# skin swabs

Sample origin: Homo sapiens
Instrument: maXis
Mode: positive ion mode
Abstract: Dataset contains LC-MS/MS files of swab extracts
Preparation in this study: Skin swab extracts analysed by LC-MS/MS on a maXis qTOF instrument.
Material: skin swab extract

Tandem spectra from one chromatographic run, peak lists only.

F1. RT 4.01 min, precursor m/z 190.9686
110.999 8
113.098 4
122.061 5
129.008 5
144.953 4
146.973 8
146.990 6
172.953 41
173.956 6
190.966 100

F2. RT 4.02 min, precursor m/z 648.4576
115.076 11
147.097 12
191.132 10
263.140 9
370.061 10
408.158 10
631.431 17
632.403 17
645.350 14
648.457 100

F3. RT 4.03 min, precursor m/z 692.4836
89.062 9
133.089 8
157.101 9
293.204 8
303.214 9
345.167 9
393.990 9
675.453 12
689.386 13
692.482 100

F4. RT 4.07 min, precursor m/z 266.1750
98.983 74
183.113 74
249.150 61
259.020 100

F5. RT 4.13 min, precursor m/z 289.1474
145.098 14
161.062 21
189.091 18
204.981 19
226.037 18
243.133 15
245.194 16
271.146 19
273.153 13
289.145 100

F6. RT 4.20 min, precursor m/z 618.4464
228.121 45
228.909 33
229.923 45
272.166 27
347.187 27
475.989 37
477.993 28
540.012 49
601.408 46
618.442 100

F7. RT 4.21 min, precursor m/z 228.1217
187.924 17
211.115 9
228.125 100

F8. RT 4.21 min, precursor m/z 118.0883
116.967 29
118.086 100

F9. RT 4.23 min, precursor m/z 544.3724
103.082 27
133.086 100
177.068 29
177.116 42
178.117 32
193.051 82
206.133 27
237.072 35
510.009 37
544.379 35

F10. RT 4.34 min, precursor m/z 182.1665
97.969 30
100.942 12
138.994 17
141.959 27
141.990 11
147.116 14
159.967 100
165.026 21
169.954 11

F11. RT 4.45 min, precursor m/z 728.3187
110.033 17
133.103 14
193.047 32
325.132 18
385.083 51
386.096 27
429.117 37
711.285 37
725.466 100
726.464 32

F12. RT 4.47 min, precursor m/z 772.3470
88.049 22
209.098 28
281.108 26
385.089 84
433.191 25
473.151 26
755.324 33
769.493 100
770.486 53
772.343 55
